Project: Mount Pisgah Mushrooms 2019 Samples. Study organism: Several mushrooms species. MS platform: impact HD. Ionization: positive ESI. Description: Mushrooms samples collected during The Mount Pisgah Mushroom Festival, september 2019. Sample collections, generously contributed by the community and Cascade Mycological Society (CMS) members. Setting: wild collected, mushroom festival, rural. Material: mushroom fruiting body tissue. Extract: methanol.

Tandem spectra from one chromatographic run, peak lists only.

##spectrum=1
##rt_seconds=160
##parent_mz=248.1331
mz & height \\
184.1124 & 100.0 \\
128.0447 & 31.7 \\
96.9991 & 19.7 \\
110.0325 & 18.2 \\
114.0279 & 15.7 \\
116.0804 & 12.2 \\
185.1155 & 8.7 \\
96.0157 & 7.8 \\
166.1005 & 7.1 \\
212.1092 & 5.6 \\
105.0418 & 4.1 \\
156.1147 & 3.7 \\
144.0557 & 3.5 \\
130.0966 & 3.2 \\

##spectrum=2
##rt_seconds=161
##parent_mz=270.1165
mz & height \\
144.0564 & 100.0 \\
270.1164 & 28.2 \\
127.0613 & 13.8 \\
145.0603 & 11.4 \\
105.0415 & 10.7 \\
127.0059 & 8.9 \\
210.0898 & 6.7 \\
136.0366 & 6.5 \\
109.0484 & 6.3 \\
95.0312 & 4.4 \\
84.0500 & 4.1 \\
143.0475 & 3.9 \\
228.0837 & 3.7 \\
110.0436 & 3.5 \\

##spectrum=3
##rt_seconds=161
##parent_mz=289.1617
mz & height \\
144.0568 & 100.0 \\
105.0418 & 42.8 \\
185.0783 & 23.1 \\
200.1097 & 23.0 \\
134.0704 & 19.1 \\
130.0250 & 17.4 \\
145.0586 & 16.4 \\
127.0063 & 16.2 \\
110.0444 & 16.0 \\
287.1613 & 14.1 \\
142.0250 & 10.4 \\
128.0457 & 9.9 \\
125.9994 & 9.7 \\
174.0580 & 9.3 \\

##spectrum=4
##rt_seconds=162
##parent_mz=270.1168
mz & height \\
144.0568 & 100.0 \\
270.1158 & 34.1 \\
105.0406 & 10.5 \\
127.0613 & 9.7 \\
109.0484 & 9.1 \\
141.0768 & 8.5 \\
110.0437 & 8.3 \\
145.0606 & 6.9 \\
207.1675 & 6.3 \\
84.0503 & 5.5 \\
127.0071 & 5.1 \\
136.0367 & 5.1 \\
95.0320 & 5.1 \\
185.0773 & 4.4 \\

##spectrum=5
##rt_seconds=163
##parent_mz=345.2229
mz & height \\
301.2311 & 100.0 \\
95.0311 & 69.6 \\
272.1937 & 43.0 \\
242.1542 & 32.5 \\
301.7322 & 26.8 \\
113.0438 & 19.9 \\
154.1104 & 15.6 \\
233.1487 & 14.3 \\
301.1607 & 10.4 \\
170.0379 & 9.5 \\
263.1865 & 8.8 \\
302.2335 & 8.0 \\
144.0573 & 7.3 \\
279.6904 & 6.7 \\

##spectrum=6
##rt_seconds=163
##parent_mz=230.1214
mz & height \\
184.1125 & 100.0 \\
128.0450 & 29.4 \\
114.0281 & 24.1 \\
169.0537 & 22.3 \\
96.9993 & 20.9 \\
110.0324 & 16.1 \\
127.0071 & 13.3 \\
98.0313 & 12.2 \\
116.0803 & 10.3 \\
96.0151 & 10.0 \\
144.0571 & 9.6 \\
185.1157 & 7.4 \\
105.0419 & 6.9 \\
170.0505 & 4.9 \\

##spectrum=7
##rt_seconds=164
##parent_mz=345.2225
mz & height \\
301.2313 & 100.0 \\
95.0313 & 89.3 \\
272.1940 & 46.0 \\
242.1542 & 41.3 \\
301.7326 & 36.2 \\
113.0435 & 32.7 \\
144.0564 & 28.3 \\
233.1495 & 24.1 \\
326.1395 & 23.5 \\
266.1145 & 22.8 \\
185.0770 & 21.4 \\
86.0651 & 19.8 \\
296.1263 & 17.6 \\
154.1106 & 17.3 \\

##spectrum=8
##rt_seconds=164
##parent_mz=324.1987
mz & height \\
279.1974 & 100.0 \\
110.0436 & 64.5 \\
105.0415 & 53.3 \\
144.0566 & 50.6 \\
95.0322 & 35.7 \\
270.1931 & 30.1 \\
262.0916 & 28.0 \\
279.6979 & 27.6 \\
266.1230 & 27.3 \\
234.0949 & 26.7 \\
302.2004 & 24.6 \\
185.0768 & 23.8 \\
156.0542 & 23.4 \\
183.0928 & 22.0 \\

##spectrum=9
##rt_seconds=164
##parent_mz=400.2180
mz & height \\
297.1504 & 100.0 \\
356.2266 & 46.9 \\
127.0067 & 43.5 \\
185.0775 & 38.8 \\
144.0567 & 23.9 \\
298.1532 & 17.6 \\
110.0437 & 14.6 \\
125.9986 & 14.5 \\
343.1219 & 13.8 \\
105.0411 & 13.6 \\
129.0774 & 13.1 \\
186.0831 & 12.9 \\
130.0260 & 9.0 \\
136.0503 & 8.3 \\

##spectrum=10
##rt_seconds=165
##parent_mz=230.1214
mz & height \\
169.0541 & 100.0 \\
184.1127 & 95.1 \\
170.0386 & 77.5 \\
128.0446 & 35.7 \\
142.0405 & 25.6 \\
96.9992 & 21.4 \\
114.0279 & 21.0 \\
197.0513 & 18.7 \\
110.0328 & 17.4 \\
116.0797 & 14.5 \\
127.0062 & 13.6 \\
143.0363 & 12.0 \\
115.0272 & 11.7 \\
96.0152 & 10.1 \\

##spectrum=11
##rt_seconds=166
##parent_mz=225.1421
mz & height \\
165.1165 & 100.0 \\
207.1302 & 24.5 \\
109.0482 & 14.2 \\
95.0309 & 11.2 \\
166.1199 & 7.3 \\
225.1421 & 7.0 \\
179.1340 & 3.4 \\
137.0456 & 3.3 \\

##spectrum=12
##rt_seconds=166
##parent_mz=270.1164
mz & height \\
144.0566 & 100.0 \\
177.1176 & 73.1 \\
205.1148 & 54.9 \\
270.1165 & 52.7 \\
105.0412 & 49.1 \\
151.0990 & 49.0 \\
233.1120 & 45.1 \\
121.0435 & 27.3 \\
187.1014 & 24.6 \\
207.1300 & 23.1 \\
81.0134 & 21.3 \\
95.0295 & 19.7 \\
189.1172 & 18.9 \\
109.0484 & 16.2 \\

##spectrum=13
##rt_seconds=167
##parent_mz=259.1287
mz & height \\
105.0417 & 100.0 \\
199.1036 & 71.1 \\
241.1166 & 30.2 \\
259.1292 & 16.6 \\
200.1065 & 8.1 \\
144.0568 & 7.8 \\
106.0453 & 6.6 \\
103.0262 & 5.0 \\
242.1201 & 3.6 \\
79.0224 & 3.0 \\
137.0454 & 3.0 \\
213.1194 & 2.7 \\
257.1504 & 2.3 \\

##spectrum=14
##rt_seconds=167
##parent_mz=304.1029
mz & height \\
304.1025 & 100.0 \\
144.0567 & 86.6 \\
105.0416 & 59.2 \\
302.1163 & 20.6 \\
110.0436 & 20.2 \\
244.0758 & 19.2 \\
185.0789 & 15.6 \\
127.0063 & 15.5 \\
288.1465 & 15.2 \\
86.0662 & 14.7 \\
125.9984 & 14.3 \\
168.0355 & 14.2 \\
88.0822 & 12.9 \\
84.0492 & 12.1 \\

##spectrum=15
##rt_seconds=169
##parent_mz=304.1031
mz & height \\
144.0567 & 100.0 \\
88.0819 & 53.4 \\
304.1016 & 52.8 \\
105.0414 & 29.4 \\
145.0594 & 15.3 \\
185.0784 & 13.6 \\
110.0437 & 12.0 \\
71.0536 & 11.2 \\
244.0782 & 10.3 \\
120.0543 & 7.7 \\
84.0499 & 6.8 \\
257.1724 & 6.3 \\
172.0526 & 6.2 \\
158.0713 & 6.1 \\

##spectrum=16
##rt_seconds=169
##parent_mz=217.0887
mz & height \\
155.0469 & 100.0 \\
111.0164 & 62.6 \\
105.0414 & 49.1 \\
173.0591 & 34.4 \\
83.0182 & 33.2 \\
113.0327 & 20.5 \\
101.0305 & 16.2 \\
127.0486 & 14.1 \\
99.0156 & 13.6 \\
103.0267 & 9.2 \\
217.0898 & 8.1 \\
88.0807 & 6.6 \\
77.0071 & 6.5 \\
169.1493 & 5.3 \\

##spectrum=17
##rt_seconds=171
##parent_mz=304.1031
mz & height \\
144.0562 & 100.0 \\
304.1034 & 26.0 \\
105.0417 & 17.0 \\
145.0594 & 13.4 \\
244.1752 & 8.0 \\
198.1658 & 7.2 \\
110.0437 & 6.4 \\
185.0784 & 5.8 \\
199.0672 & 5.4 \\
156.0573 & 4.5 \\
225.0856 & 4.3 \\
171.0700 & 4.2 \\
117.0436 & 4.0 \\
267.1007 & 3.8 \\

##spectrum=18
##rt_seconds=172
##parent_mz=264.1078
mz & height \\
105.0417 & 100.0 \\
262.1652 & 88.5 \\
218.0997 & 24.0 \\
133.0633 & 17.2 \\
106.0453 & 8.0 \\
146.0726 & 7.1 \\
96.9991 & 6.8 \\
134.0698 & 5.3 \\
162.0691 & 5.1 \\
103.0260 & 4.8 \\
150.0683 & 4.6 \\
79.0230 & 3.0 \\
222.0841 & 2.5 \\
219.1039 & 2.4 \\

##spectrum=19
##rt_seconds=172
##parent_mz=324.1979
mz & height \\
279.1981 & 100.0 \\
110.0437 & 36.3 \\
279.6994 & 29.3 \\
95.0311 & 22.4 \\
302.2018 & 20.4 \\
270.1923 & 17.6 \\
144.0567 & 8.3 \\
250.1606 & 8.3 \\
280.2031 & 8.3 \\
113.0435 & 7.4 \\
154.1102 & 5.0 \\
302.7045 & 4.9 \\
241.1532 & 4.0 \\
83.0295 & 3.9 \\

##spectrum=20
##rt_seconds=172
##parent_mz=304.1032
mz & height \\
110.0435 & 100.0 \\
144.0565 & 61.1 \\
257.1658 & 60.1 \\
248.1584 & 34.3 \\
105.0415 & 16.0 \\
304.1027 & 14.0 \\
93.0152 & 13.5 \\
83.0297 & 12.6 \\
239.1535 & 10.8 \\
95.0310 & 9.5 \\
145.0596 & 8.2 \\
109.0357 & 7.7 \\
280.1693 & 6.4 \\
258.1696 & 6.4 \\

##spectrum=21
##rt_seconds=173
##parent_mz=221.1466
mz & height \\
105.0410 & 100.0 \\
206.0650 & 31.8 \\
144.0558 & 17.0 \\
72.0477 & 16.9 \\
106.0454 & 16.5 \\
127.0079 & 10.4 \\
151.0629 & 8.5 \\
171.1279 & 8.4 \\
130.0392 & 7.6 \\
116.0245 & 7.5 \\
103.0287 & 6.3 \\
143.0473 & 6.3 \\
77.0075 & 5.6 \\
170.0508 & 5.5 \\

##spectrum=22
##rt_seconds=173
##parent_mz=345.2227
mz & height \\
301.2306 & 100.0 \\
95.0311 & 86.3 \\
272.1941 & 43.2 \\
242.1536 & 30.1 \\
301.7330 & 26.8 \\
113.0438 & 22.0 \\
233.1479 & 19.7 \\
154.1107 & 14.3 \\
279.6905 & 10.8 \\
263.1892 & 8.3 \\
343.1156 & 7.9 \\
272.6957 & 6.7 \\
302.2331 & 5.9 \\
96.0339 & 5.7 \\

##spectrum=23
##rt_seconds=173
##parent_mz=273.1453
mz & height \\
105.0416 & 100.0 \\
273.1454 & 75.9 \\
213.1203 & 35.8 \\
255.1334 & 18.7 \\
169.0754 & 14.3 \\
103.0261 & 7.2 \\
106.0453 & 7.0 \\
214.1234 & 5.4 \\
271.1635 & 5.3 \\
109.0479 & 4.5 \\
151.0632 & 3.3 \\
79.0230 & 3.2 \\
144.0567 & 3.2 \\
137.0825 & 2.9 \\

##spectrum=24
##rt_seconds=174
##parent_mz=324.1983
mz & height \\
279.1984 & 100.0 \\
110.0438 & 29.5 \\
279.6995 & 28.6 \\
302.2022 & 20.5 \\
95.0311 & 20.2 \\
270.1930 & 18.6 \\
144.0568 & 13.5 \\
145.0599 & 13.3 \\
250.1606 & 8.3 \\
280.2020 & 7.9 \\
113.0437 & 7.0 \\
154.1102 & 5.7 \\
302.7044 & 4.8 \\
241.1546 & 4.4 \\

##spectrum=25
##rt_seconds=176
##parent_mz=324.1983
mz & height \\
279.1985 & 100.0 \\
283.2031 & 83.8 \\
144.0567 & 82.9 \\
145.0600 & 78.7 \\
110.0430 & 35.1 \\
240.1584 & 28.2 \\
302.2009 & 23.3 \\
279.6987 & 22.2 \\
95.0310 & 17.6 \\
170.0751 & 17.5 \\
270.1929 & 17.0 \\
105.0422 & 16.7 \\
268.1018 & 15.6 \\
226.0868 & 13.8 \\

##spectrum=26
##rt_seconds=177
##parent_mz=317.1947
mz & height \\
144.0567 & 100.0 \\
158.0948 & 90.7 \\
130.0254 & 35.3 \\
105.0420 & 19.5 \\
237.1786 & 17.1 \\
84.0140 & 15.7 \\
267.1922 & 14.7 \\
98.0675 & 12.5 \\
147.0530 & 8.9 \\
129.0400 & 8.8 \\
102.0258 & 8.4 \\
279.1946 & 8.3 \\
297.2037 & 7.7 \\
153.1147 & 7.6 \\

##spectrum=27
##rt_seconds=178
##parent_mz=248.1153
mz & height \\
159.0611 & 100.0 \\
161.0765 & 34.2 \\
109.0735 & 15.4 \\
88.9756 & 11.7 \\
160.0639 & 7.0 \\
69.0371 & 6.6 \\
127.0857 & 6.4 \\
86.9962 & 5.9 \\
87.9913 & 4.3 \\
67.0217 & 3.9 \\
104.9721 & 3.8 \\
75.9897 & 3.7 \\
97.0722 & 3.5 \\
119.9846 & 3.4 \\

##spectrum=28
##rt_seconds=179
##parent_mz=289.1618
mz & height \\
114.1007 & 100.0 \\
144.0565 & 36.7 \\
84.0137 & 30.9 \\
228.1790 & 28.0 \\
226.1262 & 19.6 \\
160.1102 & 11.7 \\
198.1301 & 11.5 \\
105.0413 & 9.5 \\
287.1623 & 8.7 \\
130.0241 & 8.7 \\
172.1120 & 6.5 \\
180.1184 & 5.9 \\
229.1805 & 5.3 \\
115.1045 & 5.2 \\

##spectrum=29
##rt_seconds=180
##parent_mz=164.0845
mz & height \\
105.0418 & 100.0 \\
103.0258 & 28.7 \\
79.0231 & 16.9 \\
77.0070 & 8.3 \\
106.0451 & 8.0 \\
105.0167 & 7.3 \\
95.0189 & 4.1 \\

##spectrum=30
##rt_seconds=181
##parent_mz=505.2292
mz & height \\
159.0610 & 100.0 \\
358.1695 & 98.1 \\
202.1071 & 74.4 \\
216.0144 & 73.6 \\
233.0422 & 71.7 \\
130.0243 & 63.8 \\
147.0531 & 60.3 \\
359.1557 & 60.2 \\
250.0697 & 32.0 \\
201.0679 & 30.7 \\
127.0860 & 23.2 \\
184.0403 & 21.8 \\
360.1621 & 16.3 \\
99.0515 & 13.0 \\

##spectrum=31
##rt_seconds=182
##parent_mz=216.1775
mz & height \\
105.0417 & 100.0 \\
156.1523 & 52.2 \\
103.0265 & 28.2 \\
170.1684 & 27.4 \\
106.0463 & 15.2 \\
111.0652 & 9.7 \\
79.0235 & 9.3 \\
105.0184 & 5.8 \\
91.0241 & 4.8 \\
100.0835 & 4.3 \\
172.0556 & 3.8 \\
114.1013 & 3.6 \\
195.0947 & 3.6 \\
216.1780 & 3.5 \\

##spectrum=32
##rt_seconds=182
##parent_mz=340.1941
mz & height \\
185.0776 & 100.0 \\
127.0065 & 45.2 \\
125.9985 & 16.8 \\
296.2020 & 15.7 \\
237.1250 & 15.0 \\
297.2180 & 14.5 \\
186.0810 & 9.9 \\
144.0558 & 5.9 \\
298.2221 & 4.2 \\
187.0745 & 3.5 \\
148.0513 & 3.5 \\
184.0905 & 3.5 \\
254.1745 & 2.7 \\
227.1361 & 2.7 \\

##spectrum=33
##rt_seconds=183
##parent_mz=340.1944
mz & height \\
185.0776 & 100.0 \\
127.0063 & 47.1 \\
297.2192 & 32.3 \\
125.9986 & 25.4 \\
144.0564 & 15.9 \\
237.1251 & 12.8 \\
186.0815 & 11.8 \\
296.2020 & 10.8 \\
184.0905 & 10.3 \\
148.0518 & 8.7 \\
298.2231 & 8.5 \\
227.1385 & 6.4 \\
254.1746 & 6.3 \\
105.0423 & 5.4 \\

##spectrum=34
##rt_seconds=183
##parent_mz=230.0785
mz & height \\
127.0064 & 100.0 \\
105.0416 & 32.4 \\
126.0284 & 18.0 \\
183.1642 & 11.7 \\
99.9930 & 11.2 \\
168.0423 & 7.3 \\
144.0571 & 6.9 \\
154.0265 & 6.7 \\
115.0951 & 6.3 \\
129.0032 & 5.5 \\
128.0099 & 5.3 \\
95.0318 & 4.6 \\
125.9981 & 4.6 \\
210.0944 & 4.6 \\

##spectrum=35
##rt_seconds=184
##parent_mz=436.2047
mz & height \\
161.9995 & 100.0 \\
130.0243 & 46.0 \\
272.1172 & 40.8 \\
161.0770 & 38.2 \\
143.0647 & 30.2 \\
187.0948 & 30.2 \\
290.1288 & 27.8 \\
361.1688 & 25.2 \\
159.0610 & 24.4 \\
143.9873 & 23.6 \\
186.1107 & 21.6 \\
115.9894 & 18.4 \\
169.0827 & 16.9 \\
177.0117 & 13.2 \\

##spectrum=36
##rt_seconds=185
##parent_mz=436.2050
mz & height \\
161.9993 & 100.0 \\
130.0243 & 52.4 \\
161.0770 & 47.7 \\
272.1170 & 37.5 \\
159.0608 & 32.7 \\
143.0647 & 27.7 \\
290.1283 & 26.2 \\
187.0946 & 25.6 \\
115.9895 & 25.0 \\
143.9872 & 24.7 \\
186.1112 & 23.9 \\
361.1688 & 23.7 \\
169.0826 & 16.8 \\
177.0116 & 16.7 \\

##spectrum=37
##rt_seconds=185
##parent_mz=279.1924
mz & height \\
279.1926 & 100.0 \\
149.0838 & 26.7 \\
191.0981 & 13.7 \\
209.1094 & 10.5 \\
164.1084 & 4.3 \\
150.0879 & 3.5 \\
131.0230 & 2.4 \\
105.0415 & 2.4 \\
163.1006 & 2.2 \\
222.0839 & 2.2 \\
103.0254 & 1.5 \\
192.0997 & 1.3 \\
144.0559 & 1.2 \\
210.1157 & 1.2 \\

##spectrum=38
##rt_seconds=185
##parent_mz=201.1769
mz & height \\
159.0618 & 100.0 \\
105.0421 & 21.4 \\
86.0671 & 19.7 \\
177.0199 & 17.6 \\
91.0235 & 16.0 \\
144.0583 & 14.5 \\
172.0652 & 14.2 \\
170.0745 & 10.3 \\
130.0382 & 10.2 \\
156.0594 & 9.3 \\
150.0027 & 9.0 \\
133.0504 & 8.6 \\
157.0616 & 8.2 \\
117.0386 & 8.1 \\

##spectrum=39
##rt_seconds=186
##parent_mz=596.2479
mz & height \\
208.0416 & 100.0 \\
159.0616 & 84.0 \\
238.0548 & 62.2 \\
287.1279 & 39.3 \\
512.2031 & 31.1 \\
130.0244 & 29.4 \\
274.0773 & 27.2 \\
256.0681 & 25.1 \\
179.0271 & 22.7 \\
305.1411 & 21.1 \\
186.0864 & 20.6 \\
184.0696 & 19.8 \\
120.0543 & 18.1 \\
161.9993 & 17.9 \\

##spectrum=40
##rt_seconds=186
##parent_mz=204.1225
mz & height \\
159.0609 & 100.0 \\
88.9757 & 17.3 \\
109.0728 & 11.2 \\
160.0637 & 5.4 \\
99.0515 & 4.1 \\
97.0723 & 4.1 \\
161.0574 & 3.0 \\
67.0219 & 2.3 \\
71.0532 & 2.1 \\
144.0564 & 2.1 \\
107.0570 & 2.0 \\

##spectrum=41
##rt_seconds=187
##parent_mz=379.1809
mz & height \\
161.0769 & 100.0 \\
233.1035 & 22.9 \\
215.0915 & 16.0 \\
143.0648 & 15.0 \\
130.0242 & 14.7 \\
84.0138 & 13.8 \\
111.0894 & 13.4 \\
171.0547 & 10.9 \\
232.1192 & 10.2 \\
162.0799 & 8.9 \\
249.0383 & 7.1 \\
69.0374 & 7.0 \\
217.0635 & 6.9 \\
142.0076 & 5.9 \\

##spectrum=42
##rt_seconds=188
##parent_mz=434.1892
mz & height \\
159.0610 & 100.0 \\
179.0275 & 23.0 \\
161.9993 & 21.0 \\
287.1291 & 20.5 \\
127.0863 & 15.5 \\
202.1072 & 15.3 \\
160.0642 & 12.1 \\
359.1535 & 7.2 \\
75.9899 & 7.2 \\
233.0433 & 6.7 \\
130.0248 & 6.5 \\
129.0402 & 5.3 \\
161.0582 & 5.3 \\
99.0524 & 4.9 \\

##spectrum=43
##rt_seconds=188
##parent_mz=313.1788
mz & height \\
313.1789 & 100.0 \\
105.0417 & 25.4 \\
149.0836 & 12.6 \\
191.0981 & 7.9 \\
150.0905 & 3.4 \\
209.1102 & 3.3 \\
177.1180 & 2.0 \\
106.0447 & 2.0 \\
144.0566 & 1.7 \\
163.1000 & 1.5 \\
103.0255 & 1.2 \\
192.1004 & 1.1 \\

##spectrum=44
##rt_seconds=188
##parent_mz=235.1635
mz & height \\
105.0417 & 100.0 \\
86.0658 & 23.0 \\
144.0562 & 18.2 \\
91.0244 & 14.2 \\
119.0570 & 10.4 \\
206.0755 & 9.2 \\
103.0248 & 8.0 \\
207.0864 & 7.9 \\
120.0517 & 7.2 \\
208.0926 & 7.0 \\
84.0486 & 6.5 \\
145.0597 & 6.4 \\
79.0240 & 6.0 \\
193.0671 & 5.8 \\

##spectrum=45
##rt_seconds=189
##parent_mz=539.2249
mz & height \\
208.0422 & 100.0 \\
159.0636 & 64.0 \\
184.0682 & 48.8 \\
144.0565 & 37.1 \\
110.0431 & 36.5 \\
186.0852 & 36.1 \\
120.0541 & 33.6 \\
129.0780 & 33.5 \\
185.0781 & 28.9 \\
238.0520 & 26.7 \\
70.0320 & 25.2 \\
84.0500 & 25.1 \\
188.0180 & 23.7 \\
127.0069 & 22.4 \\

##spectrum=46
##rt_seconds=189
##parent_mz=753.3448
mz & height \\
377.1653 & 100.0 \\
248.1154 & 64.6 \\
122.0006 & 30.9 \\
159.0609 & 30.6 \\
378.1688 & 20.6 \\
251.0545 & 8.2 \\
249.1172 & 7.8 \\
127.0860 & 7.0 \\
188.0175 & 5.6 \\
379.1653 & 5.6 \\
231.0884 & 4.6 \\
202.1068 & 4.3 \\
360.1388 & 3.7 \\
250.1125 & 3.5 \\

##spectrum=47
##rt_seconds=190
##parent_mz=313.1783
mz & height \\
313.1792 & 100.0 \\
105.0420 & 36.2 \\
311.2197 & 23.8 \\
149.0837 & 16.1 \\
191.0972 & 9.8 \\
293.2101 & 8.0 \\
136.0373 & 7.7 \\
144.0573 & 7.1 \\
205.1150 & 5.4 \\
209.1094 & 4.4 \\
185.0766 & 4.2 \\
95.0296 & 4.1 \\
177.1175 & 4.1 \\
150.0890 & 3.8 \\

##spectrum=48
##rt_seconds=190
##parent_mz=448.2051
mz & height \\
159.0609 & 100.0 \\
301.1463 & 38.9 \\
193.0454 & 32.3 \\
127.0859 & 28.7 \\
202.1065 & 27.8 \\
359.1552 & 20.1 \\
176.0154 & 18.6 \\
233.0426 & 17.3 \\
185.0776 & 16.5 \\
130.0078 & 15.3 \\
144.0565 & 13.1 \\
105.0417 & 10.2 \\
99.0515 & 9.7 \\
186.0827 & 8.8 \\

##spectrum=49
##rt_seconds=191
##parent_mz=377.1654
mz & height \\
159.0612 & 100.0 \\
331.2063 & 21.5 \\
122.0005 & 18.3 \\
127.0862 & 16.9 \\
105.0420 & 16.4 \\
84.0141 & 9.7 \\
160.0641 & 8.4 \\
142.0082 & 7.4 \\
109.0737 & 7.4 \\
130.0251 & 5.9 \\
188.0174 & 5.5 \\
332.2088 & 5.3 \\
185.0783 & 5.1 \\
161.0575 & 4.0 \\

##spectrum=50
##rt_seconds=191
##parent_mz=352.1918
mz & height \\
144.0567 & 100.0 \\
209.1099 & 76.2 \\
352.1921 & 32.2 \\
191.0975 & 29.6 \\
105.0418 & 19.6 \\
149.0840 & 13.7 \\
210.1138 & 10.4 \\
121.0389 & 9.3 \\
145.0591 & 9.0 \\
350.2226 & 7.4 \\
127.0073 & 6.5 \\
95.0306 & 5.4 \\
311.2346 & 4.1 \\
192.1033 & 4.0 \\

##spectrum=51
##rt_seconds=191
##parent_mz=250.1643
mz & height \\
105.0415 & 100.0 \\
190.1388 & 38.1 \\
144.0570 & 20.4 \\
117.0427 & 17.0 \\
106.0457 & 10.7 \\
167.0586 & 7.0 \\
185.0751 & 6.5 \\
169.0539 & 6.3 \\
183.0886 & 6.0 \\
127.0070 & 5.9 \\
79.0196 & 5.7 \\
143.0510 & 5.7 \\
107.0569 & 5.6 \\
186.0835 & 5.5 \\

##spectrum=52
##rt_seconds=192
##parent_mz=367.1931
mz & height \\
105.0419 & 100.0 \\
367.1914 & 72.6 \\
144.0566 & 38.8 \\
127.0065 & 19.3 \\
185.0786 & 16.2 \\
110.0425 & 13.4 \\
186.0851 & 13.0 \\
365.1900 & 12.6 \\
227.0845 & 9.6 \\
215.0980 & 9.5 \\
106.0446 & 8.6 \\
95.0314 & 8.4 \\
120.0542 & 8.3 \\
319.1727 & 7.6 \\

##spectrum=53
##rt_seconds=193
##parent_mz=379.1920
mz & height \\
379.1928 & 100.0 \\
259.1291 & 60.7 \\
121.0386 & 43.2 \\
105.0417 & 32.6 \\
159.0612 & 26.7 \\
241.1168 & 17.1 \\
260.1328 & 10.6 \\
185.0793 & 10.6 \\
199.1041 & 9.9 \\
144.0577 & 8.6 \\
137.0455 & 6.5 \\
316.1988 & 6.0 \\
122.0009 & 5.5 \\
130.0239 & 4.8 \\

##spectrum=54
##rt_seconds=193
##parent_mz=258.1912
mz & height \\
105.0419 & 100.0 \\
136.0503 & 72.4 \\
98.0680 & 57.0 \\
165.0797 & 37.1 \\
116.0801 & 36.5 \\
186.0718 & 30.1 \\
144.0575 & 26.2 \\
144.0770 & 19.8 \\
256.1588 & 15.6 \\
171.1268 & 13.1 \\
110.0332 & 12.9 \\
166.0842 & 11.8 \\
106.0449 & 11.8 \\
103.0250 & 10.5 \\

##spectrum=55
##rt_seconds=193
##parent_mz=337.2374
mz & height \\
105.0419 & 100.0 \\
144.0569 & 97.9 \\
337.2380 & 54.2 \\
110.0449 & 46.2 \\
127.0065 & 42.8 \\
335.1630 & 42.6 \\
121.0381 & 31.2 \\
335.2181 & 27.9 \\
281.2096 & 26.5 \\
185.0791 & 25.0 \\
125.9994 & 20.4 \\
195.0947 & 19.0 \\
307.1437 & 18.2 \\
161.0752 & 17.8 \\

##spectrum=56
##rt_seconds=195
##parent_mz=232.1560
mz & height \\
105.0414 & 100.0 \\
127.0071 & 31.9 \\
106.0454 & 17.7 \\
144.0565 & 17.1 \\
103.0265 & 12.3 \\
217.0799 & 11.8 \\
199.0668 & 11.5 \\
89.0120 & 11.4 \\
130.0398 & 10.6 \\
159.0955 & 6.9 \\
174.0606 & 6.1 \\
99.9902 & 6.0 \\
77.0048 & 6.0 \\
131.0567 & 5.7 \\

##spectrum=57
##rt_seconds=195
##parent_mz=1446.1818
mz & height \\
326.1963 & 100.0 \\
211.1259 & 33.4 \\
740.4198 & 17.6 \\
327.1982 & 17.5 \\
163.0376 & 14.6 \\
116.0436 & 12.4 \\
1154.6436 & 12.0 \\
740.9188 & 10.9 \\
183.1290 & 10.3 \\
763.9152 & 9.0 \\
1155.6432 & 7.3 \\
845.4453 & 5.4 \\
902.4783 & 5.4 \\
399.2194 & 5.4 \\

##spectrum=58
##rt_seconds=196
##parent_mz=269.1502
mz & height \\
120.0543 & 100.0 \\
105.0417 & 40.4 \\
267.1924 & 30.8 \\
207.1669 & 24.9 \\
103.0260 & 11.6 \\
167.1323 & 8.5 \\
97.0467 & 7.1 \\
197.1089 & 6.5 \\
137.0814 & 6.3 \\
121.0577 & 6.1 \\
249.1800 & 5.9 \\
151.0988 & 5.3 \\
106.0461 & 4.5 \\
88.0823 & 4.2 \\

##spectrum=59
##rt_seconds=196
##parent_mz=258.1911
mz & height \\
88.0089 & 100.0 \\
256.1736 & 78.8 \\
105.0415 & 57.0 \\
144.0566 & 26.2 \\
106.0459 & 22.8 \\
98.0681 & 19.7 \\
110.0412 & 13.6 \\
151.1005 & 13.0 \\
116.0801 & 12.6 \\
91.0242 & 12.0 \\
189.0788 & 12.0 \\
255.1696 & 11.3 \\
200.1823 & 10.8 \\
125.9973 & 10.6 \\

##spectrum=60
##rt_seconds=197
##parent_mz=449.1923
mz & height \\
159.0612 & 100.0 \\
301.1450 & 20.9 \\
142.0254 & 20.0 \\
202.1060 & 14.2 \\
193.0439 & 13.5 \\
127.0860 & 12.7 \\
160.0644 & 10.9 \\
176.0157 & 10.0 \\
114.0277 & 9.9 \\
359.1534 & 8.1 \\
144.0550 & 7.7 \\
143.9869 & 7.3 \\
233.0414 & 7.0 \\
122.0001 & 6.9 \\

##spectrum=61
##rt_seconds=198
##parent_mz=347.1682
mz & height \\
347.1683 & 100.0 \\
89.0120 & 25.8 \\
105.0416 & 23.4 \\
144.0564 & 9.4 \\
185.0777 & 3.7 \\
130.0399 & 3.6 \\
127.0074 & 3.1 \\
132.0566 & 2.4 \\
110.0434 & 2.4 \\
90.0154 & 2.4 \\
261.0541 & 2.3 \\
217.0901 & 2.3 \\
345.2122 & 2.0 \\
170.0743 & 1.9 \\

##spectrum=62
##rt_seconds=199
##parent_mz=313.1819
mz & height \\
313.1821 & 100.0 \\
89.0118 & 41.1 \\
105.0418 & 21.6 \\
144.0562 & 19.9 \\
114.1004 & 5.3 \\
140.0828 & 5.2 \\
145.0587 & 5.0 \\
158.0947 & 4.9 \\
95.0562 & 4.7 \\
165.1167 & 3.8 \\
137.0209 & 3.7 \\
95.0298 & 3.6 \\
254.1977 & 3.4 \\
199.1046 & 3.2 \\

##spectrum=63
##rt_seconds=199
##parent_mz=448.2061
mz & height \\
144.0563 & 100.0 \\
159.0613 & 74.9 \\
287.1255 & 40.8 \\
245.1125 & 27.2 \\
105.0419 & 26.6 \\
305.1382 & 24.8 \\
185.0788 & 24.4 \\
142.0243 & 20.7 \\
127.0057 & 17.2 \\
186.0831 & 14.1 \\
145.0607 & 13.0 \\
301.1433 & 13.0 \\
446.2520 & 12.7 \\
445.2281 & 11.0 \\

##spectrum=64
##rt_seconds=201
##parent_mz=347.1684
mz & height \\
347.1681 & 100.0 \\
105.0416 & 45.6 \\
89.0117 & 26.8 \\
144.0568 & 15.1 \\
158.0942 & 10.4 \\
106.0456 & 4.6 \\
121.0377 & 4.0 \\
103.0253 & 3.8 \\
183.0735 & 3.8 \\
225.0888 & 3.8 \\
331.1900 & 3.4 \\
345.2041 & 3.4 \\
259.1302 & 2.6 \\
254.1970 & 2.6 \\

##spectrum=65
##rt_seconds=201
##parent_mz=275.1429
mz & height \\
105.0418 & 100.0 \\
275.1422 & 29.5 \\
89.0116 & 22.4 \\
273.1826 & 18.4 \\
127.0062 & 15.2 \\
144.0573 & 13.5 \\
103.0272 & 9.4 \\
185.0807 & 8.4 \\
129.0012 & 7.2 \\
121.0389 & 6.6 \\
205.0779 & 5.8 \\
151.0989 & 5.6 \\
130.0400 & 5.3 \\
230.0964 & 5.0 \\

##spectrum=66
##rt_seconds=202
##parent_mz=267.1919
mz & height \\
197.1087 & 100.0 \\
179.0967 & 67.7 \\
267.1920 & 32.1 \\
198.1122 & 10.1 \\
127.0245 & 8.5 \\
109.0121 & 6.9 \\
180.0999 & 6.4 \\
144.0559 & 4.6 \\
105.0424 & 2.4 \\
110.0424 & 2.2 \\
136.0387 & 2.1 \\

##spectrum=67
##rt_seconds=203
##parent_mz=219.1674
mz & height \\
105.0419 & 100.0 \\
219.1684 & 47.8 \\
144.0564 & 14.0 \\
79.0224 & 9.8 \\
103.0263 & 9.4 \\
149.0844 & 8.0 \\
160.0895 & 7.1 \\
106.0451 & 6.2 \\
151.0997 & 4.0 \\
161.0969 & 3.9 \\
148.0889 & 2.8 \\
117.0409 & 2.8 \\
174.1058 & 2.6 \\
139.0872 & 2.5 \\

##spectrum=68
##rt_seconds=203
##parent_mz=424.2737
mz & height \\
424.2725 & 100.0 \\
110.0437 & 59.0 \\
225.0915 & 50.3 \\
378.2670 & 47.8 \\
156.0538 & 47.1 \\
144.0564 & 23.6 \\
105.0419 & 14.5 \\
185.0785 & 11.1 \\
379.2709 & 10.9 \\
186.0881 & 8.3 \\
226.0967 & 6.9 \\
363.2572 & 6.1 \\
220.0869 & 5.9 \\
197.1079 & 5.8 \\

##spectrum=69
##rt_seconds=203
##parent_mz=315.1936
mz & height \\
144.0567 & 100.0 \\
315.1946 & 77.1 \\
105.0418 & 63.9 \\
313.1795 & 32.4 \\
171.0737 & 29.2 \\
256.2104 & 14.5 \\
255.1694 & 12.0 \\
145.0593 & 11.4 \\
89.0121 & 11.1 \\
151.0996 & 10.4 \\
137.0217 & 10.2 \\
193.1133 & 9.2 \\
140.0823 & 8.9 \\
95.0323 & 7.6 \\

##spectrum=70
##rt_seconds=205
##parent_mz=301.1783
mz & height \\
231.0954 & 100.0 \\
105.0419 & 92.1 \\
213.0837 & 66.9 \\
301.1781 & 63.5 \\
144.0564 & 12.3 \\
232.0994 & 11.9 \\
214.0872 & 8.1 \\
242.2317 & 7.9 \\
233.1103 & 6.5 \\
106.0444 & 5.6 \\
181.1487 & 5.6 \\
103.0254 & 4.2 \\
197.1084 & 4.1 \\
121.0404 & 3.4 \\

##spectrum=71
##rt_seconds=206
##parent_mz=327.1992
mz & height \\
327.1982 & 100.0 \\
144.0562 & 24.5 \\
89.0120 & 23.7 \\
105.0415 & 18.5 \\
183.1282 & 7.1 \\
145.0611 & 4.6 \\
95.0305 & 4.5 \\
170.0381 & 4.0 \\
127.0057 & 3.9 \\
110.0437 & 3.4 \\
325.1949 & 3.1 \\
165.1152 & 2.8 \\
185.0797 & 2.7 \\
179.1306 & 2.5 \\

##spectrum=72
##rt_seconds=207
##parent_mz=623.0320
mz & height \\
623.0307 & 100.0 \\
540.0027 & 81.4 \\
477.9843 & 27.5 \\
558.0165 & 25.6 \\
475.9881 & 18.3 \\
393.9638 & 15.6 \\
455.9825 & 12.3 \\
413.9697 & 11.3 \\
415.9646 & 10.9 \\
331.9430 & 9.2 \\
541.0009 & 7.3 \\
351.9500 & 5.5 \\
186.0843 & 5.3 \\
457.9760 & 4.9 \\

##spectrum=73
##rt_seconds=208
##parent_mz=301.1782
mz & height \\
105.0418 & 100.0 \\
301.1775 & 57.1 \\
197.1086 & 55.0 \\
144.0566 & 45.4 \\
179.0966 & 40.8 \\
121.0377 & 22.4 \\
181.1495 & 16.7 \\
231.0962 & 10.5 \\
282.2285 & 10.1 \\
106.0448 & 9.0 \\
299.1978 & 8.9 \\
103.0258 & 8.8 \\
89.0126 & 8.0 \\
111.0640 & 7.8 \\

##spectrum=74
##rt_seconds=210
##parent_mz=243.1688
mz & height \\
105.0416 & 100.0 \\
243.1700 & 42.9 \\
171.0777 & 37.4 \\
241.1593 & 25.2 \\
172.0533 & 22.1 \\
170.0746 & 18.4 \\
110.0422 & 16.0 \\
144.0544 & 15.9 \\
103.0253 & 11.6 \\
173.0873 & 10.7 \\
137.9759 & 9.0 \\
156.0585 & 8.2 \\
155.9859 & 7.6 \\
198.0390 & 7.3 \\

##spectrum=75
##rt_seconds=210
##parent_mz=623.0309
mz & height \\
623.0311 & 100.0 \\
540.0035 & 85.0 \\
477.9839 & 29.4 \\
558.0134 & 28.0 \\
393.9631 & 21.0 \\
475.9887 & 15.2 \\
455.9811 & 12.7 \\
415.9635 & 11.6 \\
541.0063 & 9.6 \\
413.9679 & 9.2 \\
331.9413 & 8.0 \\
351.9507 & 5.8 \\
289.9317 & 4.4 \\
291.9267 & 4.4 \\

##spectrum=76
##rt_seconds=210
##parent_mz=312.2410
mz & height \\
114.1003 & 100.0 \\
158.0946 & 87.5 \\
140.0824 & 79.3 \\
312.2405 & 76.1 \\
254.1958 & 35.3 \\
105.0416 & 33.7 \\
95.0561 & 24.0 \\
131.0237 & 23.6 \\
97.0719 & 15.2 \\
122.0703 & 10.9 \\
195.1282 & 10.6 \\
144.0562 & 10.4 \\
123.0538 & 10.4 \\
135.0297 & 9.5 \\

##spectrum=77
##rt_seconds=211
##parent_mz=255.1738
mz & height \\
255.1729 & 100.0 \\
105.0418 & 85.8 \\
89.0118 & 41.2 \\
144.0562 & 40.7 \\
253.1532 & 24.5 \\
253.2101 & 17.7 \\
127.0065 & 14.4 \\
165.1147 & 11.0 \\
103.0268 & 9.1 \\
183.1282 & 8.9 \\
91.0240 & 8.9 \\
79.0228 & 8.2 \\
93.0395 & 8.0 \\
106.0457 & 8.0 \\

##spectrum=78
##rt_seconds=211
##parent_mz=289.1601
mz & height \\
289.1596 & 100.0 \\
144.0570 & 95.4 \\
105.0417 & 83.4 \\
89.0114 & 37.3 \\
149.0837 & 24.4 \\
287.1975 & 10.3 \\
145.0592 & 7.9 \\
103.0265 & 6.9 \\
143.0516 & 6.9 \\
127.0060 & 6.1 \\
110.0446 & 6.0 \\
125.9982 & 5.9 \\
214.1304 & 5.7 \\
84.9973 & 5.5 \\

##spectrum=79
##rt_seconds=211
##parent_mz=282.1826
mz & height \\
282.1825 & 100.0 \\
105.0418 & 53.7 \\
144.0567 & 50.1 \\
134.0711 & 28.5 \\
151.0990 & 22.1 \\
160.0526 & 18.8 \\
253.1552 & 18.1 \\
139.0985 & 16.8 \\
211.1263 & 15.6 \\
167.1312 & 11.8 \\
163.0985 & 11.7 \\
132.0562 & 10.2 \\
97.0478 & 8.4 \\
106.0438 & 6.7 \\

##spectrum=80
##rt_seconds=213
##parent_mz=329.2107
mz & height \\
329.2112 & 100.0 \\
105.0418 & 25.8 \\
199.1041 & 13.5 \\
241.1175 & 10.1 \\
259.1290 & 5.2 \\
269.1868 & 2.9 \\
144.0563 & 2.9 \\
225.1425 & 2.9 \\
106.0453 & 2.0 \\
200.1072 & 1.9 \\
242.1205 & 1.7 \\
137.0462 & 1.6 \\
185.0896 & 1.5 \\
103.0255 & 1.1 \\

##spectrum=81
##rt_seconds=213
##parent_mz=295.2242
mz & height \\
295.2250 & 100.0 \\
165.1165 & 65.1 \\
207.1302 & 42.8 \\
225.1418 & 28.1 \\
144.0567 & 9.4 \\
137.0463 & 9.4 \\
166.1199 & 7.0 \\
208.1336 & 5.2 \\
95.0315 & 4.1 \\
226.1462 & 3.8 \\
179.1337 & 3.7 \\
105.0426 & 3.7 \\
145.0608 & 2.8 \\
109.0480 & 2.6 \\

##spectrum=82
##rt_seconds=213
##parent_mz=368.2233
mz & height \\
225.1424 & 100.0 \\
144.0566 & 91.7 \\
368.2233 & 33.2 \\
226.1450 & 13.5 \\
145.0600 & 9.6 \\
137.0461 & 9.5 \\
300.1465 & 5.9 \\
207.1315 & 5.8 \\
105.0423 & 5.0 \\
155.0583 & 3.9 \\
172.1113 & 3.2 \\
165.1157 & 2.8 \\
159.0611 & 2.5 \\
366.2664 & 2.4 \\

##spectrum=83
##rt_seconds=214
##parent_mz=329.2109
mz & height \\
329.2110 & 100.0 \\
105.0417 & 37.2 \\
199.1034 & 13.5 \\
241.1176 & 10.5 \\
259.1294 & 9.7 \\
144.0562 & 3.2 \\
269.1869 & 3.0 \\
137.0459 & 2.8 \\
106.0450 & 2.7 \\
225.1426 & 2.6 \\
103.0255 & 2.0 \\
200.1069 & 2.0 \\
165.1160 & 1.7 \\
242.1194 & 1.6 \\

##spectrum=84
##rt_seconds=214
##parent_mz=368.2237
mz & height \\
144.0565 & 100.0 \\
225.1423 & 78.7 \\
368.2234 & 33.5 \\
207.1311 & 26.4 \\
105.0415 & 19.7 \\
300.1447 & 14.8 \\
226.1447 & 11.4 \\
137.0464 & 9.3 \\
165.1173 & 9.1 \\
145.0600 & 8.3 \\
159.0617 & 7.4 \\
236.1111 & 7.3 \\
366.2661 & 6.2 \\
253.1534 & 6.1 \\

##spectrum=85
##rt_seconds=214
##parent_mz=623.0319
mz & height \\
623.0314 & 100.0 \\
540.0034 & 85.4 \\
477.9838 & 25.1 \\
558.0129 & 22.7 \\
455.9818 & 18.2 \\
393.9628 & 15.4 \\
475.9895 & 14.3 \\
415.9648 & 12.3 \\
541.0086 & 9.5 \\
413.9713 & 9.4 \\
331.9409 & 7.6 \\
537.1826 & 6.8 \\
351.9494 & 5.4 \\
289.9313 & 4.6 \\

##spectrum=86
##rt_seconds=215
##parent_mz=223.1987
mz & height \\
153.1150 & 100.0 \\
223.1989 & 89.9 \\
83.0299 & 24.6 \\
154.1184 & 7.7 \\
105.0417 & 4.1 \\
106.0457 & 2.5 \\

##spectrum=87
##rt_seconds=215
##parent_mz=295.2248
mz & height \\
295.2247 & 100.0 \\
165.1163 & 37.2 \\
207.1304 & 18.6 \\
225.1422 & 17.1 \\
137.0458 & 7.6 \\
235.2001 & 5.8 \\
166.1195 & 4.3 \\
95.0308 & 3.2 \\
179.1326 & 3.0 \\
109.0484 & 2.5 \\
180.1405 & 2.1 \\
208.1335 & 2.0 \\
226.1454 & 1.8 \\
155.0581 & 1.7 \\

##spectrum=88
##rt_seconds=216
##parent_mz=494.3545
mz & height \\
391.2874 & 100.0 \\
450.3628 & 81.4 \\
113.0435 & 36.4 \\
392.2903 & 27.5 \\
451.3665 & 24.6 \\
95.0308 & 15.1 \\
279.1566 & 12.0 \\
452.3708 & 4.1 \\
393.2942 & 3.5 \\
407.2826 & 2.5 \\
114.0470 & 2.4 \\
435.2809 & 2.3 \\

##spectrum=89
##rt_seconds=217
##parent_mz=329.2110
mz & height \\
329.2109 & 100.0 \\
105.0416 & 38.4 \\
165.1165 & 15.1 \\
207.1301 & 9.5 \\
259.1286 & 4.7 \\
106.0452 & 3.5 \\
269.1862 & 3.0 \\
225.1423 & 2.2 \\
166.1205 & 2.0 \\
137.0459 & 2.0 \\
103.0256 & 1.8 \\
79.0231 & 1.2 \\
199.1031 & 1.2 \\
208.1338 & 1.0 \\

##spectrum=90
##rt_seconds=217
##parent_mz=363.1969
mz & height \\
363.1967 & 100.0 \\
105.0417 & 41.4 \\
199.1037 & 8.2 \\
241.1173 & 6.7 \\
106.0453 & 4.0 \\
259.1288 & 3.4 \\
200.1076 & 2.1 \\
303.1736 & 1.9 \\
103.0261 & 1.8 \\
144.0557 & 1.0 \\
242.1216 & 0.8 \\

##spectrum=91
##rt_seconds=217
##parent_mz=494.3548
mz & height \\
391.2873 & 100.0 \\
450.3631 & 78.8 \\
113.0433 & 44.8 \\
392.2908 & 30.7 \\
451.3661 & 27.9 \\
95.0314 & 19.4 \\
279.1564 & 13.0 \\
389.2717 & 6.6 \\
114.0461 & 4.8 \\
448.3452 & 4.3 \\
452.3708 & 4.3 \\
393.2956 & 4.0 \\
139.0866 & 3.4 \\
407.2809 & 3.2 \\
